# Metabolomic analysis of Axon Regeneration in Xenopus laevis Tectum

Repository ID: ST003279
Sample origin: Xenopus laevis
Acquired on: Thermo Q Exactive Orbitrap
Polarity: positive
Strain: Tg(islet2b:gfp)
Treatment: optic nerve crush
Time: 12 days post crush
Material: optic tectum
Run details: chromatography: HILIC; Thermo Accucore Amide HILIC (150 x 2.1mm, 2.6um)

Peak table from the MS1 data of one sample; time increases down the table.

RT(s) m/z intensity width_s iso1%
79 424.3619 3.7e5 8 -
79 374.3406 3.5e5 7 -
79 111.0918 3.5e5 6 -
79 160.1329 3.5e5 7 -
79 340.3201 3.4e5 7 -
79 478.2916 3.3e5 8 27
79 196.2055 3.3e5 6 -
79 337.1454 3.2e5 8 -
79 129.1385 2.9e5 6 -
79 173.1070 2.8e5 6 -
79 182.1899 2.8e5 6 -
79 146.9800 2.7e5 7 -
79 341.2272 2.6e5 7 -
79 271.2736 2.5e5 8 -
79 270.3148 2.5e5 6 -
79 127.1229 2.4e5 6 -
79 328.1956 2.4e5 8 -
79 352.1813 2.3e5 7 -
79 90.9770 2.2e5 8 -
79 414.2140 2.2e5 8 -
79 219.0945 2.2e5 6 -
79 251.1846 2.2e5 9 -
79 130.1589 2.2e5 6 -
79 158.1537 2.1e5 5 -
79 91.0545 2.1e5 6 -
79 285.2893 2.1e5 8 -
79 371.0911 2.1e5 10 -
79 338.2599 2.0e5 7 -
79 773.4426 2.0e5 6 -
79 439.2208 1.9e5 6 -
79 89.0600 1.9e5 5 -
79 258.2785 1.9e5 7 -
79 563.3543 1.9e5 7 -
79 299.3050 1.9e5 6 -
79 202.1797 1.8e5 5 -
79 308.2423 1.8e5 7 -
79 465.2599 1.8e5 6 -
79 635.4111 1.8e5 9 -
79 524.3147 1.8e5 9 -
79 312.3616 1.7e5 7 -
79 519.3278 1.6e5 10 -
79 114.1278 1.6e5 6 -
79 352.3046 1.5e5 7 -
79 165.1383 1.5e5 7 -
79 421.2031 1.5e5 7 -
79 259.1145 1.4e5 6 -
79 313.1977 1.3e5 7 -
79 220.0790 1.2e5 7 -
80 421.3160 9.2e5 8 26
80 208.1174 4.1e5 8 -
80 449.3472 2.4e5 8 -
80 461.2705 2.1e5 9 -
80 790.5864 1.1e5 9 -
81 566.3437 8.6e5 8 32
81 446.2581 7.6e5 8 -
81 490.2844 7.1e5 8 21
81 402.2321 5.8e5 8 -
81 534.3103 5.0e5 9 25
81 173.0780 4.5e5 8 -
81 438.3777 4.3e5 8 -
81 614.4820 4.2e5 8 -
81 386.2372 4.1e5 8 26
81 81.0452 3.6e5 8 -
81 327.2001 3.4e5 9 -
81 358.2423 3.3e5 8 -
81 313.3202 3.1e5 8 -
81 518.3159 3.1e5 8 -
81 95.0606 2.7e5 10 -
81 578.3727 2.4e5 7 -
81 534.3467 2.4e5 8 -
81 688.5182 2.4e5 8 -
81 527.4333 2.2e5 8 -
81 724.4304 2.2e5 10 14
81 523.3211 2.1e5 7 -
81 699.4249 1.8e5 8 -
81 440.4084 1.8e5 9 -
81 578.3363 1.8e5 16 -
81 513.4176 1.8e5 8 -
81 796.5394 1.7e5 8 -
81 106.0458 1.7e5 9 -
81 678.4763 1.7e5 8 -
81 444.2789 1.6e5 5 -
81 215.1249 1.5e5 17 -
81 606.3676 1.5e5 9 22
81 444.3072 1.4e5 5 -
81 496.4191 1.4e5 8 -
81 546.3979 1.2e5 7 -
81 326.1970 1.2e5 5 -
81 578.4151 1.1e5 4 -
81 428.2475 1.1e5 3 -
81 488.3056 1.1e5 6 -
81 252.1434 1.1e5 5 -
81 549.3298 1.1e5 5 -
81 659.5111 1.0e5 7 -
81 622.3986 1.0e5 10 -
81 485.3862 9.6e4 7 -
81 672.5237 9.3e4 4 -
81 582.3675 9.2e4 7 -
81 532.3309 9.2e4 7 -
81 650.3934 9.1e4 10 -
81 350.3255 9.1e4 4 -
81 728.5857 9.1e4 10 -
81 431.2668 9.0e4 4 -
81 156.0417 8.9e4 8 -
81 596.5074 8.7e4 7 -
81 744.4447 8.6e4 8 -
81 297.2011 8.5e4 4 -
81 609.3864 8.5e4 6 -
81 472.2736 8.4e4 12 -
83 768.4562 9.0e4 9 -
92 74.0969 6.1e5 4 -
97 116.1071 1.2e6 4 -
97 576.4090 1.1e6 5 38
97 273.1665 1.1e6 4 -
97 125.1073 1.1e6 5 -
97 233.0781 9.6e5 4 -
97 620.4351 9.5e5 5 36
97 585.2867 9.5e5 5 26
97 139.1227 9.3e5 4 -
97 566.3441 9.1e5 5 24
97 240.1799 9.0e5 5 8
97 610.3700 8.9e5 5 34
97 342.3358 8.8e5 4 -
97 488.3568 8.6e5 5 25
97 228.2681 8.3e5 4 15
97 421.3162 8.1e5 4 27
97 386.2373 8.1e5 5 17
97 277.1133 8.1e5 4 22
97 324.1503 7.8e5 5 21
97 318.2783 7.6e5 4 15
97 141.1383 7.3e5 4 -
97 123.0552 7.3e5 4 -
97 326.3773 7.2e5 4 19
97 220.0898 7.2e5 4 -
97 553.3123 7.1e5 4 -
97 342.2113 6.8e5 5 10
97 348.3252 6.5e5 4 -
97 664.4613 6.5e5 5 34
97 522.3179 6.4e5 5 27
97 654.3959 6.4e5 6 37
97 430.2636 6.3e5 6 24
97 631.2995 6.2e5 4 -
97 119.1179 6.0e5 5 -
97 144.9819 6.0e5 4 -
97 296.2940 6.0e5 4 -
97 242.2836 5.8e5 4 -
97 208.1175 5.7e5 5 -
97 698.4223 5.7e5 5 40
97 270.2785 5.7e5 4 -
97 314.3045 5.6e5 4 -
97 597.3383 5.4e5 5 44
97 407.1668 5.3e5 4 -
97 641.3646 5.3e5 4 -
97 587.2734 5.2e5 4 23
97 155.1442 5.1e5 4 -
97 708.4874 5.1e5 5 34
97 153.1383 4.9e5 4 -
97 444.3307 4.9e5 5 28
97 352.1814 4.9e5 6 29
97 493.3124 4.8e5 4 -
97 629.3129 4.7e5 4 -
97 312.2888 4.7e5 5 -
97 347.1667 4.7e5 4 -
97 363.1406 4.7e5 4 -
97 478.2919 4.7e5 5 23
97 132.0030 4.6e5 5 -
97 303.1407 4.6e5 4 -
97 196.2056 4.6e5 4 -
97 569.3128 4.6e5 6 13
97 330.3146 4.6e5 4 -
97 474.2896 4.5e5 6 29
97 509.2863 4.4e5 4 24
97 251.1847 4.4e5 4 -
97 340.3202 4.4e5 6 -
97 451.1928 4.3e5 5 -
97 685.3907 4.2e5 4 -
97 482.4038 4.2e5 5 29
97 337.1454 4.2e5 5 32
97 449.2860 4.2e5 6 -
97 512.4144 4.2e5 5 12
97 327.2004 4.0e5 5 -
97 526.4300 4.0e5 5 12
97 173.0781 3.9e5 5 -
97 398.2405 3.8e5 6 -
97 537.3384 3.7e5 4 -
97 313.3203 3.7e5 5 -
97 331.2082 3.7e5 4 -
97 460.2672 3.6e5 5 36
97 89.0600 3.6e5 5 -
97 285.2894 3.6e5 4 -
97 160.1329 3.6e5 4 -
97 543.2470 3.5e5 4 -
97 374.3407 3.5e5 4 -
97 308.2423 3.5e5 5 -
97 371.0913 3.5e5 5 -
97 182.1900 3.5e5 4 -
97 438.3778 3.4e5 4 -
97 556.4405 3.4e5 5 18
97 366.2912 3.4e5 4 -
97 111.0918 3.4e5 5 -
97 449.3476 3.3e5 4 -
97 675.3255 3.3e5 6 -
97 391.1927 3.3e5 5 -
97 146.9800 3.3e5 5 -
97 268.2111 3.3e5 4 -
97 215.1249 3.3e5 4 -
97 742.4483 3.2e5 6 40
97 313.1977 3.2e5 5 -
97 130.1589 3.1e5 5 -
97 150.1275 3.1e5 6 -
97 495.2190 3.1e5 4 -
97 127.1229 3.1e5 6 -
97 270.3148 3.1e5 4 -
97 416.2479 3.1e5 4 -
97 121.9744 3.0e5 6 -
97 271.2737 3.0e5 5 -
97 91.0545 3.0e5 4 -
97 174.1486 2.9e5 5 -
97 446.2583 2.9e5 5 -
97 477.3424 2.9e5 4 -
97 440.3570 2.9e5 5 -
97 468.3882 2.8e5 6 17
97 424.3622 2.8e5 4 -
97 571.2995 2.8e5 6 -
97 173.1070 2.8e5 6 -
97 673.3392 2.8e5 4 -
97 114.1278 2.7e5 4 -
97 483.2473 2.7e5 6 -
97 368.3513 2.7e5 5 -
97 518.3161 2.7e5 6 -
97 570.4562 2.7e5 5 40
97 527.2733 2.7e5 5 -
97 454.3726 2.7e5 4 -
97 302.2836 2.7e5 3 -
97 259.1146 2.7e5 5 -
97 372.2219 2.7e5 4 -
97 498.3986 2.7e5 6 -
97 368.4241 2.7e5 5 -
97 443.3333 2.6e5 6 -
97 179.0634 2.6e5 3 -
97 719.3514 2.6e5 4 -
97 389.2502 2.6e5 5 -
97 394.3518 2.5e5 4 -
97 258.2785 2.5e5 4 -
97 338.2600 2.5e5 4 -
97 158.1537 2.5e5 4 -
97 578.3366 2.5e5 6 23
97 299.3052 2.5e5 6 -
97 484.3830 2.5e5 5 -
97 479.3581 2.5e5 6 -
97 435.2189 2.5e5 6 -
97 254.1592 2.4e5 4 -
97 528.4094 2.4e5 4 -
97 652.4095 2.4e5 6 -
97 625.3905 2.3e5 4 -
97 600.4665 2.3e5 5 -
97 504.2999 2.3e5 5 -
97 729.4170 2.3e5 6 -
97 499.2209 2.3e5 4 -
97 581.3644 2.3e5 6 -
97 430.2425 2.3e5 5 -
97 402.2323 2.2e5 5 -
97 410.3467 2.2e5 4 -
97 483.1641 2.2e5 4 -
97 763.3779 2.2e5 5 -
97 400.3049 2.1e5 5 -
97 140.0680 2.1e5 6 -
97 299.1206 2.1e5 6 -
97 542.4248 2.1e5 6 -
97 614.4821 2.1e5 5 32
97 155.1539 2.0e5 8 -
97 440.4086 2.0e5 6 -
97 717.3649 2.0e5 7 -
97 168.0651 2.0e5 7 -
97 89.0592 2.0e5 5 -
97 169.1696 1.9e5 7 -
97 380.3361 1.9e5 4 -
97 752.5133 1.9e5 6 39
97 548.3260 1.8e5 5 -
97 539.2449 1.8e5 5 -
97 460.2743 1.8e5 6 -
97 396.3310 1.8e5 6 -
97 358.2425 1.8e5 6 -
97 429.3176 1.7e5 6 -
97 402.2687 1.7e5 5 -
97 71.0820 1.7e5 6 -
97 658.5081 1.7e5 6 -
97 434.2656 1.7e5 6 -
97 358.2062 1.7e5 4 -
97 210.1331 1.7e5 7 -
97 399.2496 1.7e5 4 -
97 644.4924 1.7e5 6 -
97 90.9770 1.6e5 5 -
97 387.0862 1.6e5 5 -
97 786.4747 1.6e5 6 32
97 366.3204 1.6e5 4 -
97 615.3254 1.6e5 6 -
97 165.1383 1.5e5 5 -
97 156.0417 1.5e5 5 -
97 562.3418 1.5e5 7 -
97 405.0522 1.5e5 9 -
97 407.1879 1.4e5 8 -
97 578.3730 1.4e5 5 -
97 688.5187 1.4e5 6 -
97 490.3208 1.4e5 5 -
97 148.0965 1.3e5 7 -
97 572.4355 1.3e5 7 -
97 446.2946 1.3e5 5 -
97 586.4508 1.3e5 6 -
97 696.4360 1.3e5 6 -
97 352.3049 1.3e5 5 -
97 680.4045 1.3e5 5 -
97 314.2164 1.3e5 5 -
97 312.3616 1.3e5 6 -
97 222.1694 1.3e5 6 -
97 616.4617 1.3e5 6 -
97 296.1698 1.2e5 6 -
97 606.3680 1.2e5 7 -
97 250.2007 1.2e5 7 -
97 439.2210 1.2e5 6 -
97 540.4458 1.2e5 5 -
97 590.4242 1.2e5 6 -
97 276.2680 1.1e5 6 -
97 534.3469 1.1e5 6 10
97 252.1435 1.1e5 7 -
97 592.3521 1.1e5 6 -
97 326.2530 1.1e5 7 -
97 400.2528 1.1e5 6 -
97 296.2425 1.1e5 6 -
97 592.3884 1.1e5 5 -
97 371.2268 1.0e5 5 -
98 416.2842 9.1e5 6 19
98 460.3102 6.9e5 6 21
98 504.3363 4.3e5 6 22
98 100.1123 3.2e5 4 -
98 622.3630 2.5e5 5 28
98 534.3105 2.5e5 6 22
98 490.2845 2.3e5 6 -
98 473.3054 2.3e5 7 17
98 472.3621 1.3e5 7 -
98 416.2268 1.3e5 6 -
98 710.4152 1.2e5 6 -
98 636.3783 1.1e5 6 -
99 88.1124 9.7e5 5 -
99 79.9902 9.5e5 5 -
99 95.0606 3.6e5 5 -
99 81.0452 3.6e5 5 -
99 87.1002 3.6e5 4 -
99 123.0790 3.2e5 4 -
99 87.0920 2.2e5 6 -
99 666.3885 1.7e5 6 -
99 517.3314 1.7e5 7 27
99 69.0453 1.6e5 5 -
99 548.3626 1.6e5 7 33
99 796.5395 1.0e5 6 -
99 341.2272 1.0e5 6 -
99 97.0763 1.0e5 6 -
99 121.0161 9.8e4 6 -
99 516.3882 9.2e4 7 -
103 104.1074 7.3e5 6 -
105 74.0969 1.1e6 4 -
112 316.2107 1.2e6 4 16
112 629.3122 1.1e6 3 30
112 569.3122 1.1e6 4 27
112 300.3249 9.8e5 4 20
112 205.0787 9.7e5 4 9
112 88.1124 9.4e5 4 -
112 282.3144 8.5e5 4 18
112 277.1038 7.9e5 4 12
112 328.2316 7.5e5 4 15
112 353.1439 7.1e5 4 23
112 263.0879 6.1e5 4 24
112 576.4084 6.0e5 4 26
112 613.3383 5.8e5 4 28
112 203.1748 5.3e5 4 10
112 318.2910 5.3e5 4 19
112 532.3824 5.2e5 4 27
112 233.2004 5.2e5 4 19
112 620.4345 5.0e5 4 32
112 346.3091 4.9e5 4 23
112 273.1662 4.8e5 4 11
112 95.0606 4.7e5 4 -
112 610.3694 4.6e5 4 33
112 118.1225 4.6e5 4 -
112 566.3434 4.4e5 4 30
112 372.2577 4.3e5 4 19
112 87.0920 4.3e5 4 -
112 239.1480 3.9e5 4 -
112 488.3562 3.8e5 4 30
112 352.1811 3.7e5 4 20
112 125.1071 3.6e5 4 -
112 342.3353 3.6e5 3 -
112 118.0861 3.5e5 3 -
112 324.1499 3.5e5 4 -
112 654.3955 3.5e5 4 42
112 416.2838 3.4e5 4 19
112 597.3375 3.4e5 4 25
112 132.1016 3.4e5 5 -
112 212.1485 3.3e5 4 -
112 298.1849 3.2e5 4 -
